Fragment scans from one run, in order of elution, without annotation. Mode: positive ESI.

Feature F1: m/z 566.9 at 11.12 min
50.7 8
73.8 6
102.4 6
159.0 35
227.0 100
229.0 7
294.9 22
362.9 79
364.9 6
430.9 13
431.9 8
432.9 9
533.8 8
564.6 9

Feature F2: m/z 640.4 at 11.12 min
168.1 9
227.0 19
301.2 9
311.3 13
336.9 10
350.9 10
371.2 21
372.2 9
488.9 8
520.6 13
565.1 9
573.8 9
638.2 12
640.4 100

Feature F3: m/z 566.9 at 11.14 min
159.0 37
215.2 9
227.0 100
229.0 9
282.3 14
294.9 37
362.9 60
364.9 13
430.9 91
431.9 11
464.6 9
498.9 14
510.6 14
566.6 9

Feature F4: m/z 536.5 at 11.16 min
159.0 10
284.3 8
310.3 5
318.8 5
432.3 6
494.5 14
495.5 5
533.6 9
533.8 6
534.3 5
534.6 8
534.8 6
536.6 100
536.7 5

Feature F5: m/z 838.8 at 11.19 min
159.0 20
227.0 100
291.2 15
294.9 15
362.9 24
430.9 37
471.5 11
498.9 24
566.9 55
634.9 12
635.9 18
702.9 54
703.9 10
770.9 10

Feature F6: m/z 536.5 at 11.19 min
95.1 7
226.9 10
256.3 8
284.3 30
285.3 12
296.3 7
326.4 7
492.5 7
494.5 11
533.3 11
533.8 8
534.6 12
536.6 100
536.9 7

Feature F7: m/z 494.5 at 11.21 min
159.0 3
227.0 14
242.2 3
242.3 3
270.3 2
271.3 2
362.9 5
372.2 2
378.4 2
408.2 2
427.3 2
438.5 2
467.8 2
494.6 100

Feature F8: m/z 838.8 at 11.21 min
227.0 100
229.0 9
279.1 14
291.2 10
294.9 12
362.9 24
363.9 11
430.9 18
498.9 17
566.9 34
634.9 13
702.9 39
770.9 18
835.8 8

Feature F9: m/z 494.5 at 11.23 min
76.1 2
159.0 4
227.0 22
240.3 2
242.2 3
242.3 2
243.3 2
254.0 2
270.3 2
281.8 2
294.9 3
362.9 4
430.9 2
494.6 100

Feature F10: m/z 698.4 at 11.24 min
159.0 18
218.9 11
226.9 100
228.0 10
294.9 11
311.3 11
362.9 35
430.9 49
498.9 17
560.7 10
566.9 37
669.5 15
695.9 10
698.5 46

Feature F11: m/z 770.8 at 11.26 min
133.0 8
155.0 9
159.0 25
192.1 8
227.0 100
278.2 8
288.2 8
362.9 29
430.9 25
498.9 44
566.9 33
634.9 11
726.0 8
770.8 13

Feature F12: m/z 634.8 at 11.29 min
91.0 10
159.0 71
227.0 98
228.0 13
294.9 18
362.9 100
430.9 64
482.5 13
498.9 20
538.6 9
599.9 11
631.6 12
632.6 20
634.9 16

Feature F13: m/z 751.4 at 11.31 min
159.0 23
227.0 28
430.9 12
693.3 12
709.4 100
710.4 69
711.4 56
712.4 27
746.8 10
747.9 14
748.4 12
749.5 13
749.5 20
751.5 13

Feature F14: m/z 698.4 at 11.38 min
159.0 12
227.0 54
228.0 4
290.7 4
362.9 9
363.9 4
422.3 4
430.9 21
498.8 4
498.9 6
566.9 11
690.6 4
698.5 100
698.6 6

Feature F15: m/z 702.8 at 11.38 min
159.0 44
227.0 97
294.9 15
319.9 11
362.9 43
430.9 100
498.9 15
499.9 17
566.9 17
698.5 15
699.0 53
699.2 11
699.5 37
700.0 13

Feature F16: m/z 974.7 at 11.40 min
131.8 12
159.0 17
160.0 11
192.8 14
227.0 100
294.9 17
362.9 40
430.9 36
481.1 15
498.9 11
522.6 15
566.9 18
702.9 20
770.9 23

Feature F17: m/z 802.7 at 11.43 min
159.0 35
227.0 100
362.9 28
430.9 24
498.9 27
515.9 11
559.2 11
566.9 14
567.9 10
597.4 9
634.9 10
799.5 10
802.6 18
802.7 12

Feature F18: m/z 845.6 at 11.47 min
107.0 14
227.0 21
279.1 43
291.2 21
297.1 13
403.3 14
430.9 18
583.4 13
711.1 14
841.7 35
842.7 52
843.6 15
843.7 18
845.6 100

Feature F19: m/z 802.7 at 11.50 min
159.0 12
227.0 100
293.0 9
294.9 14
362.9 30
430.9 23
498.9 16
558.5 9
595.8 8
634.9 18
666.8 7
668.1 8
702.9 8
799.6 9

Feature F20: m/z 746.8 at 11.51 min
159.0 13
227.0 13
313.9 10
318.9 9
323.2 8
409.2 10
430.9 15
645.6 10
693.3 15
709.4 100
710.4 26
711.4 18
744.8 14
746.8 57

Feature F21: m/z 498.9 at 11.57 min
82.5 4
137.1 4
159.0 15
227.0 100
229.0 9
242.3 4
294.9 6
362.9 22
455.3 5
495.6 14
496.3 12
496.6 10
496.8 7
497.3 4

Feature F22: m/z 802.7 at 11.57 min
135.3 9
146.1 12
159.0 41
211.1 12
216.9 10
227.0 100
229.1 10
288.2 9
329.3 10
362.9 29
430.9 23
498.9 25
566.9 12
799.7 12

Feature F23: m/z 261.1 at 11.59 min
51.2 8
88.5 8
95.0 14
125.5 8
151.1 10
179.0 9
189.0 7
190.9 10
193.1 9
212.4 9
227.4 11
259.1 8
259.1 7
261.1 100

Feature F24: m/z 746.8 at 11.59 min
211.1 11
227.0 16
252.4 11
336.9 13
362.9 9
542.4 10
620.4 10
709.4 100
710.4 32
711.4 10
744.8 12
745.2 11
746.6 10
746.8 26

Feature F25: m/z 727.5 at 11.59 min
227.0 19
333.7 10
362.9 12
558.6 8
660.8 7
685.4 100
686.4 76
686.6 7
687.4 18
688.4 15
723.5 8
725.5 10
727.5 13
727.5 18

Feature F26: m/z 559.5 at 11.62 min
114.7 7
189.0 7
227.0 14
255.2 8
306.6 8
334.3 8
336.9 8
366.4 7
424.9 8
526.8 7
557.5 7
559.4 30
559.5 100
559.6 15

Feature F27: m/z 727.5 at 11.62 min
685.4 100
686.4 39
687.4 13
727.5 4

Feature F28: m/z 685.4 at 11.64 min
685.4 100

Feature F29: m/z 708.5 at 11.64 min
227.0 19
439.2 27
440.2 11
495.3 100
496.3 31
497.3 10
551.3 44
552.3 21
553.3 13
607.4 27
608.4 12
663.5 81
664.5 42
708.5 84

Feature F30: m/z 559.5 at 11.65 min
159.0 6
216.9 7
226.9 8
285.9 7
412.9 6
420.9 7
483.4 7
492.4 6
516.5 6
526.2 7
555.8 7
557.4 8
559.4 20
559.5 100

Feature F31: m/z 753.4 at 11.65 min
226.9 14
343.1 7
362.9 7
419.8 6
483.5 6
647.5 7
685.4 100
686.4 25
709.4 26
710.4 21
711.4 25
712.4 21
713.4 9
753.4 24

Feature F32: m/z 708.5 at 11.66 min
439.2 19
440.2 8
441.2 4
495.3 74
496.3 19
497.3 6
551.3 41
552.3 8
607.4 18
608.4 13
663.5 66
664.5 40
665.5 12
708.5 100

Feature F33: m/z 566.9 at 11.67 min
69.0 9
159.0 79
227.0 68
272.2 11
294.9 18
362.9 100
363.9 15
430.9 44
433.1 10
533.8 9
563.8 11
564.3 11
564.6 22
566.6 14

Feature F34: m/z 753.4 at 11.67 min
166.1 6
227.0 10
362.9 11
498.9 6
669.5 5
685.4 100
686.4 50
687.4 13
709.4 37
710.4 18
711.4 16
712.4 14
750.5 9
753.4 17

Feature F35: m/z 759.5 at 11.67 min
216.9 15
227.0 20
362.9 17
495.3 15
535.3 14
647.5 21
648.5 17
663.5 16
687.4 24
727.5 13
756.5 15
757.5 13
759.5 13
759.6 100

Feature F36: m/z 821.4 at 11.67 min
122.1 9
156.1 10
157.1 12
159.0 13
161.1 16
227.0 12
362.9 20
437.2 8
488.3 9
566.9 12
684.5 10
685.4 100
686.4 58
687.4 22

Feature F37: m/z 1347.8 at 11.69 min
159.0 4
227.0 5
362.9 8
430.9 8
498.9 7
566.9 10
606.7 5
685.4 100
686.4 44
687.4 15
688.4 4
770.9 5
920.8 4
1347.9 18

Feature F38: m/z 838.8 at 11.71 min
159.0 17
173.1 10
175.1 11
227.0 100
228.0 11
291.2 18
362.9 25
430.9 28
498.9 12
566.9 37
634.9 10
685.4 17
702.9 37
770.8 13

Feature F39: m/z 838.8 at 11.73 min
159.0 19
175.1 22
179.1 24
227.0 100
228.0 17
362.9 17
363.0 15
430.9 54
498.9 23
537.9 12
566.9 42
634.9 20
702.9 58
838.8 18

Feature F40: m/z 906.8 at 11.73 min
159.0 29
227.0 100
241.2 16
294.9 15
362.9 29
430.9 34
498.9 23
566.9 22
634.9 29
686.4 13
702.9 19
770.8 32
771.8 10
904.6 10

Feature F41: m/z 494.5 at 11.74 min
159.0 17
167.3 6
227.0 36
253.3 5
341.5 7
357.2 5
362.9 17
381.8 5
425.3 5
449.2 5
449.7 5
452.8 4
492.7 6
494.6 100

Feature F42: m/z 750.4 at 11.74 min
159.0 12
227.0 19
228.0 12
243.9 11
447.9 15
519.0 9
685.4 100
686.4 57
709.4 47
710.4 41
711.4 34
712.4 18
747.8 11
748.5 10

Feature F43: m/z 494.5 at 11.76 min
159.0 6
227.0 32
254.3 8
257.1 7
276.9 6
294.9 9
357.2 7
362.9 19
388.8 6
455.8 8
492.5 8
492.8 7
493.0 8
494.6 100

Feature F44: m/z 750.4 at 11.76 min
159.0 17
227.0 15
339.0 9
362.9 13
430.9 15
685.4 59
686.4 17
687.4 14
709.4 100
710.4 52
711.4 52
712.4 27
746.8 17
747.8 17

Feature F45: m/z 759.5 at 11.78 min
227.0 11
423.2 6
424.2 4
522.6 4
535.3 13
536.3 6
624.8 4
647.5 41
648.5 10
649.4 4
727.5 4
728.5 4
756.5 4
759.6 100

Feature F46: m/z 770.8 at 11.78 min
93.0 7
159.0 26
203.1 9
227.0 100
228.0 8
294.9 15
362.9 20
363.9 11
430.9 42
432.9 9
472.9 7
498.9 47
566.9 48
634.9 16

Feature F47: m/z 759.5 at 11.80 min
226.9 3
405.2 3
423.2 2
430.9 3
498.9 2
535.3 7
536.3 3
556.9 4
647.4 17
648.5 16
649.5 3
727.5 6
756.5 3
759.6 100

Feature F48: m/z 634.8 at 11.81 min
91.0 10
159.0 44
160.0 10
227.0 100
294.1 10
362.9 72
363.9 20
430.9 92
431.9 11
482.5 16
482.6 10
498.9 24
553.4 10
632.6 10

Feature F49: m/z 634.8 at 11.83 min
53.2 11
151.7 12
159.0 62
227.0 79
228.0 10
279.2 10
294.9 12
362.9 100
430.9 96
431.9 16
498.9 36
522.6 11
631.4 13
634.9 13

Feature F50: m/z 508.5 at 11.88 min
145.1 5
256.3 14
279.1 6
284.3 14
285.3 7
406.8 6
439.2 8
475.6 6
482.2 5
506.3 6
506.5 5
506.5 8
506.6 7
508.5 100

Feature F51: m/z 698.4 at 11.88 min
159.0 10
227.0 100
228.0 11
362.9 19
371.2 7
430.9 21
431.9 7
498.9 17
558.9 8
566.9 28
634.9 21
661.4 7
695.6 9
698.5 24

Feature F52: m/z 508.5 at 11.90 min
98.8 3
254.3 3
256.3 9
257.3 3
284.3 8
314.3 2
371.2 5
392.9 2
430.9 3
467.4 3
506.3 4
506.5 2
508.3 3
508.5 100

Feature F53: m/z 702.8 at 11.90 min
79.2 8
159.0 37
227.0 100
357.9 8
362.9 39
430.9 98
431.9 11
498.9 16
499.9 14
566.9 24
567.9 8
634.9 10
670.0 9
700.8 9

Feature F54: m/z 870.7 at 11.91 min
101.3 9
159.0 15
181.1 13
201.0 11
207.3 9
227.0 100
362.9 30
430.9 24
431.9 13
498.9 11
566.9 59
598.8 11
613.5 9
811.8 10

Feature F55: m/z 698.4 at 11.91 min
159.0 8
205.1 7
227.0 100
293.0 10
294.9 10
362.9 19
363.9 8
430.9 43
498.9 20
566.9 31
634.9 10
665.4 8
696.0 9
698.5 25

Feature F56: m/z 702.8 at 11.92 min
159.0 49
227.0 100
228.0 10
294.9 21
362.9 41
430.9 80
495.3 11
498.9 22
566.9 32
567.9 10
634.9 12
699.0 10
700.5 10
702.9 11

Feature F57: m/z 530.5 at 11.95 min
159.0 7
227.0 14
280.3 3
342.2 3
362.9 3
363.9 2
430.9 3
437.5 3
527.3 3
528.6 3
528.8 2
530.4 2
530.4 3
530.5 100

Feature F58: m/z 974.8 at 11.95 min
159.0 17
227.0 100
228.0 13
271.0 17
362.9 44
430.9 39
498.9 11
566.9 11
634.9 13
702.9 25
770.9 19
838.8 33
839.9 16
970.8 12

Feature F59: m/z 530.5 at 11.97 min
159.0 6
227.0 18
228.0 3
329.2 2
354.9 3
362.9 2
430.9 2
430.9 3
496.3 3
496.8 2
527.5 3
528.5 6
530.4 2
530.5 100

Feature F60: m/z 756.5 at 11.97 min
159.0 31
216.9 36
222.8 42
227.0 100
300.2 39
362.9 52
497.3 35
647.5 49
685.4 81
686.4 39
692.8 32
711.4 65
712.4 39
756.5 90

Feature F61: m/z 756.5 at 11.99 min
159.0 100
227.0 79
229.0 33
362.9 49
495.3 46
647.5 97
685.4 34
685.5 41
711.4 40
712.4 36
753.4 36
754.7 36
756.5 85
756.6 43

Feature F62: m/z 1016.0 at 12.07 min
227.0 30
348.2 10
355.3 9
385.3 9
430.9 18
465.2 9
498.9 12
508.1 9
508.5 100
509.5 49
510.5 17
556.9 11
759.6 9
1016.1 12

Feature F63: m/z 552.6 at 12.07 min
141.0 8
197.2 8
270.3 8
362.9 11
382.4 9
492.3 8
492.5 9
508.5 100
509.6 30
549.6 10
550.5 10
550.6 22
550.6 22
552.6 22

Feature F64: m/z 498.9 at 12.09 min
91.0 4
159.0 24
216.1 4
227.0 100
228.0 12
294.9 7
311.3 4
362.9 14
430.9 8
495.6 11
495.8 5
496.6 7
496.8 5
496.8 4

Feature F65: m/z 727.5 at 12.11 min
131.8 2
227.0 4
356.9 2
362.9 4
430.9 2
590.0 2
634.9 3
685.4 100
686.4 60
687.4 17
688.4 2
727.5 9
727.8 3

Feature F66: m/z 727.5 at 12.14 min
227.0 6
227.0 3
294.9 4
474.9 3
569.5 3
685.3 4
685.4 100
685.8 4
686.1 4
686.4 69
687.4 15
688.4 6
703.4 3
727.5 6

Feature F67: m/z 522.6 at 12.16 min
167.8 1
270.3 2
271.3 1
317.9 1
320.9 1
375.2 1
388.8 1
424.8 1
464.5 1
519.5 1
519.8 1
520.6 1
522.2 1
522.6 100

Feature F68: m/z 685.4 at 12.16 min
184.9 2
202.0 2
227.0 11
291.0 2
320.9 2
379.9 2
430.9 2
479.1 2
483.4 2
648.4 2
683.4 4
685.3 2
685.4 100
685.7 2

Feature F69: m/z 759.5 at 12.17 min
226.9 23
230.9 7
336.9 6
340.8 6
362.9 8
472.3 6
488.9 9
535.3 16
647.4 26
756.5 48
756.6 7
757.0 41
757.5 34
759.6 100

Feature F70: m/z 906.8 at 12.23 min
146.1 12
159.0 22
227.0 100
294.9 9
362.9 21
430.9 24
432.9 11
498.9 16
566.9 24
634.9 27
702.9 20
704.9 14
770.9 31
906.8 10

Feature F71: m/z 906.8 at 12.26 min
156.5 10
159.0 17
227.0 100
294.9 12
362.9 67
430.9 24
498.9 16
634.9 12
702.9 19
770.9 43
838.8 15
839.9 12
904.7 13
906.8 27

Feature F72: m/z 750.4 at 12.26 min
159.0 14
227.0 21
249.0 8
430.9 13
695.3 11
709.4 100
710.4 32
711.1 9
711.4 55
711.5 9
712.4 20
746.8 29
747.8 21
750.5 9

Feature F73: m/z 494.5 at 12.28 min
159.0 16
174.8 7
214.3 6
227.0 47
227.0 6
270.3 7
340.4 7
354.3 7
357.2 6
361.9 7
425.1 7
492.5 12
494.6 100
494.7 9

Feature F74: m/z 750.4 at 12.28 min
227.0 21
362.9 8
614.0 8
639.2 8
679.0 7
685.4 9
709.4 100
710.4 79
711.4 67
712.4 21
713.4 11
746.8 7
747.8 26
750.4 10

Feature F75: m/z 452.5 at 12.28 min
138.1 8
181.0 7
191.0 7
215.0 6
228.3 8
242.3 6
256.3 11
258.3 6
383.0 6
385.2 6
449.2 6
449.3 7
452.5 100
452.7 6

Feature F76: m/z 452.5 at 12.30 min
187.0 6
189.0 5
195.2 5
209.1 6
210.2 8
228.2 7
229.2 9
256.3 8
261.0 8
284.3 6
386.2 6
450.5 6
452.3 5
452.5 100

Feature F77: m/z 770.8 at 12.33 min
159.0 21
227.0 100
228.0 8
362.9 26
430.9 29
431.9 9
472.9 8
473.1 14
498.9 31
499.9 8
500.9 8
566.9 35
634.9 15
767.7 8

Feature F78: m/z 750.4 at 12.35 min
227.0 3
693.4 6
695.4 2
709.4 100
710.4 51
711.4 50
712.4 19
713.4 5
746.8 2

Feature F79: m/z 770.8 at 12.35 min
159.0 51
227.0 100
289.1 9
294.9 16
361.0 9
362.9 34
430.9 53
473.1 21
498.9 49
499.9 9
566.9 32
634.9 13
635.9 16
702.9 9

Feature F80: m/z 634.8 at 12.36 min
159.0 47
227.0 100
294.9 10
362.9 89
363.9 23
367.4 8
430.9 49
431.9 16
482.5 8
498.9 20
536.6 13
567.9 8
598.9 8
634.7 9

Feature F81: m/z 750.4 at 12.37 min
693.3 3
709.4 100
710.4 41
711.4 52
712.4 21
713.4 3
750.4 2

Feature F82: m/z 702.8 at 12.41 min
147.1 11
159.0 18
227.0 100
289.1 9
294.9 8
345.2 33
362.9 36
430.9 76
431.9 19
498.9 17
566.9 19
634.9 10
699.5 8
702.4 7

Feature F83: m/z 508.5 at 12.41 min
146.1 4
256.3 9
256.3 4
257.3 7
284.3 9
334.8 4
340.4 4
371.2 6
397.2 5
437.2 5
439.1 4
505.5 5
508.3 6
508.5 100

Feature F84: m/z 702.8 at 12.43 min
159.0 28
227.0 100
228.0 10
289.1 17
315.9 7
345.2 25
346.2 12
361.1 9
362.9 28
430.9 91
431.9 9
498.9 33
566.9 33
663.4 8

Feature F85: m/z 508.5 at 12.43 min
48.2 8
226.9 9
228.2 9
238.3 8
256.3 11
270.3 10
284.3 20
285.3 10
371.2 16
439.2 9
441.3 9
465.5 14
508.5 100
508.6 94

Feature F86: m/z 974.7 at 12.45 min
227.0 100
228.0 12
294.9 13
362.9 37
430.9 35
431.9 19
498.9 11
566.9 20
634.9 10
702.9 28
703.9 14
770.9 19
771.9 12
838.8 26

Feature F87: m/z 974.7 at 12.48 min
159.0 25
227.0 100
228.0 12
362.9 55
430.9 40
431.9 12
498.9 26
566.9 19
702.9 50
770.9 39
771.8 21
838.8 33
906.8 11
974.7 16

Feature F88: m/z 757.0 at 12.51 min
159.0 5
227.0 12
317.1 4
624.9 7
651.9 4
711.4 14
712.4 100
712.5 5
713.4 36
714.4 10
753.4 12
754.4 4
754.7 4
757.0 5

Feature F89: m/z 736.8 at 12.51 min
186.7 10
227.0 100
242.3 9
362.9 46
363.9 11
430.9 47
498.9 22
499.9 11
530.8 10
566.9 20
702.9 12
734.5 9
736.5 18
736.5 11

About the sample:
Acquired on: maXis
Run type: blank
Method: LC-ESI-qToF MS/MS, maXis
Study: Cyanobacteria
MassIVE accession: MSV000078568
